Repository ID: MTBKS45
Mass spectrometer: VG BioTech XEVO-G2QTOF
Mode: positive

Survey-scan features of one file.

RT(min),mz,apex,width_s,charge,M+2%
0.84,376.895,5.6e2,1,-,-
0.84,419.963,3.5e2,0,-,-
0.84,645.914,3.0e2,1,-,-
0.84,364.020,5.5e2,1,-,-
0.84,508.874,4.1e2,1,-,-
0.84,355.851,4.0e2,1,-,-
0.84,280.819,2.8e2,1,-,-
0.84,408.924,4.8e2,1,-,-
0.84,282.816,3.6e2,1,-,-
0.84,209.972,2.6e2,1,-,-
0.85,324.964,6.0e2,1,-,-
0.85,351.971,5.2e2,1,-,-
0.85,425.143,4.7e2,1,-,-
0.85,247.914,4.6e2,1,-,-
0.85,420.945,3.5e2,0,-,-
0.85,439.813,3.3e2,1,-,-
0.85,282.821,2.8e2,1,-,-
0.85,265.921,4.2e2,0,-,-
0.85,397.101,3.6e2,1,-,-
0.85,467.960,3.0e2,1,-,-
0.85,398.891,3.0e2,1,-,-
0.85,382.862,2.7e2,1,-,-
0.85,407.018,4.5e2,1,-,-
0.85,112.895,3.8e2,2,-,-
0.85,195.065,5.9e2,1,-,-
0.85,365.984,5.8e2,1,-,-
0.85,383.843,3.4e2,1,-,-
0.85,392.995,5.8e2,1,-,-
0.85,387.181,3.0e2,2,-,-
0.86,296.924,3.4e2,1,-,-
0.86,407.002,3.0e2,1,-,-
0.86,296.921,2.7e2,1,-,-
0.86,298.064,4.1e2,1,-,-
0.86,209.956,3.0e2,2,-,-
0.86,321.188,2.6e2,1,-,-
0.86,134.045,4.8e2,3,-,-
0.86,383.847,4.0e2,1,-,-
0.86,358.919,3.1e2,1,-,-
0.87,156.077,6.5e2,1,-,-
0.87,171.017,3.8e2,1,-,-
0.87,106.050,5.3e2,1,-,-
0.87,171.014,4.3e2,1,-,-
0.87,187.032,3.8e2,1,-,-
0.87,313.800,3.8e2,1,-,-
0.87,484.949,3.3e2,1,-,-
0.87,449.961,2.9e2,1,-,-
0.87,167.022,6.4e2,2,-,-
0.87,411.781,4.7e2,1,-,-
0.87,187.028,3.1e2,2,-,-
0.87,259.110,3.1e2,1,-,-
0.87,304.150,3.0e2,1,-,-
0.87,186.035,2.7e2,1,-,-
0.87,176.893,3.8e2,3,-,-
0.87,314.024,3.3e2,1,-,-
0.87,112.897,2.6e2,1,-,-
0.87,322.969,2.6e2,1,-,-
0.88,120.065,3.8e2,2,-,-
0.88,376.798,3.7e2,2,-,-
0.88,446.764,3.6e2,1,-,-
0.88,312.830,3.3e2,2,-,-
0.88,341.818,3.1e2,1,-,-
0.88,411.775,3.7e2,1,-,-
0.88,414.752,3.2e2,1,-,-
0.88,240.867,5.7e2,1,-,-
0.89,275.843,3.4e2,2,-,-
0.89,249.037,5.0e2,1,-,-
0.89,102.054,4.1e2,2,-,-
0.89,139.913,5.3e2,2,-,-
0.89,223.974,3.1e2,2,-,-
0.89,291.131,2.7e2,1,-,-
0.89,219.033,2.8e2,1,-,-
0.90,219.028,3.0e2,3,-,-
0.90,388.908,3.2e2,2,-,-
0.90,446.759,2.7e2,1,-,-
0.90,240.872,3.4e2,1,-,-
0.90,134.055,2.7e2,1,-,-
0.90,240.864,2.6e2,1,-,-
0.91,177.061,4.6e2,1,-,-
0.91,215.021,4.1e2,1,-,-
0.91,176.120,5.2e2,1,-,-
0.92,215.017,6.1e2,2,-,-
0.92,265.111,5.3e2,2,-,-
0.93,185.037,3.1e2,1,-,-
0.93,407.907,4.8e2,1,-,-
0.93,174.899,4.0e2,1,-,-
0.93,372.929,3.3e2,1,-,-
0.94,265.113,5.7e2,1,-,-
0.94,565.001,5.6e2,1,-,-
0.94,369.945,4.3e2,1,-,-
0.94,407.900,3.8e2,1,-,-
0.94,371.170,2.7e2,1,-,-
0.94,176.102,4.6e2,3,-,-
0.94,662.087,3.0e2,1,1,-
0.95,353.084,6.4e2,2,-,-
0.95,372.119,6.3e2,1,-,-
0.95,624.131,4.8e2,1,-,-
0.95,205.082,4.6e2,2,-,-
0.95,328.117,4.1e2,1,-,-
0.95,323.080,3.2e2,1,-,-
0.95,315.122,2.8e2,2,-,-
0.95,586.180,3.9e2,1,-,-
0.95,382.032,3.2e2,1,-,-
0.96,191.102,4.5e2,2,-,-
0.96,197.046,3.3e2,1,-,-
0.96,554.154,5.6e2,2,-,-
0.96,591.115,4.1e2,2,-,-
0.96,246.062,3.4e2,2,-,-
0.96,113.024,3.0e2,1,-,-
0.96,327.121,5.1e2,1,-,-
0.96,189.040,4.8e2,3,-,-
0.96,118.029,4.8e2,1,-,-
0.96,301.102,3.8e2,1,-,-
0.96,539.125,2.8e2,0,-,-
0.96,515.967,2.7e2,1,-,-
0.96,301.110,5.4e2,2,-,-
0.96,238.037,3.9e2,2,-,-
0.96,576.139,3.7e2,2,-,-
0.96,332.132,3.6e2,1,-,-
0.97,244.092,5.8e2,1,-,-
0.97,203.149,5.4e2,3,-,-
0.97,473.162,5.1e2,1,1,33
0.97,461.995,3.7e2,2,-,-
0.97,370.170,3.3e2,1,-,-
0.97,256.083,6.2e2,2,-,-
0.97,302.134,6.0e2,2,-,-
0.97,261.037,4.5e2,2,-,-
0.97,795.145,2.6e2,1,-,-
0.97,250.015,6.1e2,3,-,-
0.97,128.052,4.8e2,3,-,-
0.97,129.018,4.2e2,2,-,-
0.97,348.071,4.0e2,3,-,-
0.97,235.016,3.3e2,1,-,-
0.97,189.037,3.3e2,1,-,-
0.97,555.126,3.0e2,1,-,-
0.97,555.161,2.8e2,1,-,-
0.97,157.013,4.2e2,3,-,-
0.97,118.033,5.1e2,2,-,-
0.97,124.039,4.8e2,2,-,-
0.97,129.059,3.1e2,2,-,-
0.97,346.087,2.7e2,0,-,-
0.97,504.161,2.7e2,2,-,-
0.98,132.048,6.0e2,1,-,-
0.98,337.089,5.1e2,2,-,-
0.98,115.038,4.6e2,1,-,-
0.98,543.103,3.8e2,1,-,-
0.98,328.125,3.7e2,1,-,-
0.98,478.008,5.9e2,2,-,-
0.98,276.003,5.2e2,2,-,-
0.98,130.032,3.9e2,3,-,-
0.98,539.137,2.7e2,1,-,-
0.98,438.055,6.4e2,2,-,-
0.98,146.063,5.4e2,2,-,-
0.98,323.076,5.0e2,2,-,-
0.98,127.038,4.3e2,3,-,-
0.98,613.167,4.4e2,2,-,-
0.98,913.051,3.2e2,1,-,-
0.98,633.120,3.1e2,1,-,-
0.98,664.113,5.4e2,3,-,-
0.98,671.062,3.0e2,1,-,-
0.98,176.106,2.9e2,2,-,-
0.99,238.040,4.9e2,1,-,-
0.99,372.114,4.3e2,3,-,-
0.99,129.019,3.5e2,1,-,-
0.99,584.117,3.1e2,1,-,-
0.99,265.115,2.8e2,1,-,-
0.99,128.055,2.7e2,1,-,-
0.99,244.091,5.0e2,1,-,-
0.99,176.120,4.1e2,1,-,-
0.99,235.020,2.9e2,1,-,-
0.99,383.077,2.9e2,2,-,-
0.99,236.016,5.4e2,1,-,-
0.99,261.040,4.4e2,1,-,-
0.99,553.131,4.5e2,1,-,-
0.99,543.094,2.8e2,1,-,-
0.99,392.120,3.0e2,1,-,-
1.00,478.002,3.5e2,1,-,-
1.00,313.146,4.2e2,2,-,-
1.00,157.010,3.0e2,1,-,-
1.00,514.972,2.8e2,1,-,-
1.00,503.147,5.1e2,2,-,-
1.00,129.021,3.4e2,1,-,-
1.00,133.051,2.7e2,1,-,-
1.01,478.009,4.0e2,1,-,-
1.01,263.084,3.6e2,1,-,-
1.01,133.056,3.7e2,1,-,-
1.01,229.157,3.0e2,1,-,-
1.01,325.079,3.0e2,1,-,-
1.01,382.087,2.6e2,2,-,-
1.01,391.124,4.7e2,1,1,-
1.01,169.036,3.5e2,2,-,-
1.01,745.140,3.5e2,1,-,-
1.02,131.031,3.4e2,1,-,-
1.02,382.036,3.2e2,1,-,-
1.02,184.073,3.2e2,1,-,-
1.02,310.090,6.3e2,1,-,-
1.02,189.039,3.9e2,3,-,-
1.02,175.023,5.5e2,1,-,-
1.02,258.113,3.1e2,1,-,-
1.03,157.010,2.7e2,1,-,-
1.03,169.036,2.7e2,2,-,-
1.03,310.086,4.0e2,3,-,-
1.06,162.023,3.8e2,2,-,-
1.06,230.991,3.8e2,4,-,-
1.07,358.104,5.5e2,1,-,-
1.07,233.060,4.4e2,3,-,-
1.07,172.976,3.1e2,2,-,-
1.07,230.994,4.8e2,2,-,-
1.08,133.058,3.4e2,1,-,-
1.09,197.067,2.8e2,2,-,-
1.09,311.132,4.9e2,2,-,-
1.09,197.071,2.7e2,1,-,-
1.09,175.027,4.7e2,1,-,-
1.09,233.063,3.7e2,1,-,-
1.10,141.961,3.6e2,1,-,-
1.10,263.084,3.2e2,1,-,-
1.10,358.099,3.9e2,2,-,-
1.10,172.977,3.3e2,2,-,-
1.10,175.023,4.7e2,1,-,-
1.10,157.011,2.7e2,1,-,-
1.11,131.034,3.9e2,9,-,-
1.11,233.060,4.7e2,1,-,-
1.11,230.993,3.5e2,2,-,-
1.11,310.087,4.4e2,2,-,-
1.11,196.047,3.4e2,1,-,-
1.11,196.044,3.1e2,1,-,-
1.12,133.060,3.7e2,2,-,-
1.12,177.039,3.4e2,1,-,-
1.12,169.037,3.2e2,1,-,-
1.13,157.015,2.9e2,2,-,-
1.13,189.042,3.8e2,4,-,-
1.13,263.088,4.5e2,4,-,-
1.14,396.058,2.9e2,1,-,-
1.14,233.063,2.8e2,1,-,-
1.15,233.059,2.9e2,1,-,-
1.16,157.011,4.3e2,1,-,-
1.16,230.989,3.3e2,1,-,-
1.16,212.059,5.8e2,3,-,-
1.17,175.020,5.0e2,1,-,-
1.17,189.041,5.0e2,2,-,-
1.17,131.034,4.9e2,2,-,-
1.18,233.059,3.0e2,1,-,-
1.18,263.092,4.5e2,2,-,-
1.19,189.044,3.7e2,1,-,-
1.19,116.070,3.4e2,1,1,-
1.20,196.047,4.6e2,1,-,-
1.20,230.995,2.9e2,2,-,-
1.21,116.070,3.0e2,2,-,-
1.21,263.084,3.1e2,2,-,-
1.22,263.016,4.2e2,2,-,-
1.22,158.960,3.8e2,1,-,-
1.22,177.037,4.6e2,1,-,-
1.22,147.074,3.3e2,1,-,-
1.22,189.039,2.9e2,2,-,-
1.23,177.040,4.6e2,5,-,-
1.23,147.077,2.9e2,1,-,-
1.23,141.018,4.9e2,1,-,-
1.23,157.012,3.0e2,1,-,-
1.23,175.028,3.0e2,1,-,-
1.23,230.990,3.4e2,2,-,-
1.23,130.046,3.0e2,1,-,-
1.23,310.082,2.8e2,1,-,-
1.24,131.033,4.4e2,2,-,-
1.24,310.089,3.2e2,2,-,-
1.25,157.014,3.7e2,3,-,-
1.25,124.039,3.9e2,1,-,-
1.26,263.021,2.7e2,2,-,-
1.26,263.090,2.7e2,4,-,-
1.27,309.096,5.5e2,1,-,-
1.27,256.081,4.5e2,0,-,-
1.27,131.035,4.2e2,1,-,-
1.27,263.017,3.2e2,1,-,-
1.27,310.093,3.2e2,1,-,-
1.27,212.057,6.2e2,3,-,-
1.28,196.047,5.2e2,1,-,-
1.28,147.077,2.8e2,2,-,-
1.28,309.091,6.5e2,1,-,-
1.28,175.027,2.8e2,1,-,-
1.29,193.933,2.7e2,2,-,-
1.30,309.096,5.6e2,1,-,-
1.31,310.087,3.6e2,1,-,-
1.31,263.086,3.2e2,2,-,-
1.31,358.100,2.9e2,1,-,-
1.32,263.016,2.9e2,1,-,-
1.33,186.954,2.6e2,1,-,-
1.33,147.077,3.5e2,1,-,-
1.33,133.060,2.6e2,1,-,-
1.34,196.045,4.1e2,2,-,-
1.34,233.060,2.8e2,1,-,-
1.35,196.062,3.9e2,1,-,-
1.35,263.089,3.1e2,1,-,-
1.35,189.041,2.8e2,1,-,-
1.35,196.057,3.4e2,1,-,-
1.36,186.958,2.8e2,1,-,-
1.36,130.050,3.8e2,2,-,-
1.36,310.091,3.1e2,2,-,-
1.37,133.062,3.3e2,1,-,-
1.38,348.073,3.5e2,1,-,-
1.38,382.034,2.8e2,2,-,-
1.38,160.061,3.6e2,2,-,-
1.39,118.032,4.8e2,1,-,-
1.39,396.999,2.9e2,1,-,-
1.39,310.086,3.5e2,1,-,-
1.39,382.046,2.9e2,1,-,-
1.40,348.066,4.6e2,1,-,-
1.40,179.052,3.9e2,1,-,-
1.40,358.098,3.3e2,2,-,-
1.41,158.961,6.2e2,3,-,-
1.41,124.039,4.3e2,2,-,-
1.41,348.072,4.1e2,1,-,-
1.41,196.047,6.3e2,4,-,-
1.41,186.956,3.0e2,2,-,-
1.42,358.104,3.3e2,2,-,-
1.43,133.060,2.6e2,1,-,-
1.43,310.088,6.2e2,1,1,-
1.44,358.101,3.9e2,2,1,-
1.44,130.967,2.8e2,2,-,-
1.45,340.081,2.6e2,2,-,-
1.45,177.039,2.7e2,2,-,-
1.46,196.065,2.8e2,1,-,-
1.46,133.032,4.1e2,3,-,-
1.47,358.107,3.3e2,1,-,-
1.47,310.099,5.9e2,1,-,-
1.47,233.060,5.6e2,3,-,-
1.49,169.039,5.6e2,1,-,-
1.49,196.063,2.9e2,1,-,-
1.49,340.087,2.8e2,1,-,-
1.49,196.048,5.3e2,3,1,-
1.51,130.050,4.1e2,1,-,-
1.51,251.072,2.8e2,1,-,-
1.52,180.053,2.9e2,1,-,-
1.52,150.060,2.7e2,1,-,-
1.52,180.050,3.3e2,3,-,-
1.52,358.099,2.7e2,1,-,-
1.53,130.964,2.6e2,1,-,-
1.53,615.172,2.7e2,1,1,-
1.53,340.080,3.7e2,2,-,-
1.54,150.057,2.9e2,2,-,-
1.54,130.052,3.1e2,1,-,-
1.55,196.062,3.6e2,1,-,-
1.56,233.067,4.4e2,1,-,-
1.56,251.070,2.8e2,4,-,-
1.57,196.043,4.0e2,1,-,-
1.57,340.076,2.7e2,1,-,-
1.58,340.086,3.9e2,2,-,-
1.58,265.116,2.9e2,0,-,-
1.58,358.103,3.4e2,1,-,-
1.59,130.965,3.2e2,0,-,-
1.60,162.020,6.2e2,1,-,-
1.61,186.958,4.6e2,1,-,-
1.61,186.954,4.0e2,1,-,-
1.62,196.047,6.2e2,2,-,-
1.64,130.051,3.3e2,1,-,-
1.67,186.959,3.2e2,2,-,-
1.69,186.955,4.2e2,1,-,-
1.70,130.965,2.7e2,2,-,-
1.72,664.129,3.0e2,1,-,-
1.73,428.038,3.4e2,1,-,-
1.73,664.115,6.3e2,1,-,-
1.73,130.030,4.6e2,1,-,-
1.73,928.011,3.5e2,2,-,-
1.73,796.149,5.0e2,2,-,-
1.73,476.016,4.9e2,1,-,-
1.74,129.060,3.1e2,1,-,-
1.74,428.033,3.0e2,1,-,-
1.74,129.037,5.3e2,2,-,-
1.74,745.152,3.0e2,1,-,-
1.74,276.001,4.9e2,2,-,-
1.74,476.006,4.7e2,2,-,-
1.74,875.108,4.2e2,1,-,-
1.75,491.972,4.9e2,1,-,-
1.75,928.033,3.1e2,2,-,-
1.75,130.033,5.7e2,2,-,-
1.75,438.049,4.4e2,2,-,-
1.76,229.156,5.1e2,4,-,-
1.76,158.958,3.8e2,1,-,-
1.76,241.158,3.5e2,1,-,-
1.76,412.018,2.6e2,1,-,-
1.76,476.013,3.9e2,1,-,-
1.76,129.060,2.8e2,1,-,-
1.77,491.974,4.3e2,1,-,-
1.77,270.100,5.3e2,3,-,-
1.77,256.130,4.0e2,1,-,-
1.77,128.051,3.0e2,1,-,-
1.77,124.040,4.5e2,3,-,-
1.77,229.153,4.0e2,2,-,-
1.78,359.109,3.9e2,1,-,-
1.78,210.061,3.7e2,1,-,-
1.78,175.125,2.8e2,1,-,-
1.78,270.095,6.0e2,2,-,-
1.78,198.040,3.3e2,1,-,-
1.79,277.073,2.8e2,1,-,-
1.79,328.128,3.4e2,1,-,-
1.79,619.132,2.8e2,1,-,-
1.79,312.134,3.6e2,1,-,-
1.80,175.115,3.1e2,1,-,-
1.80,186.955,2.8e2,1,-,-
1.81,163.059,5.5e2,1,-,-
1.81,190.071,3.4e2,1,-,-
1.82,308.090,6.1e2,1,-,-
1.82,123.044,5.2e2,3,-,-
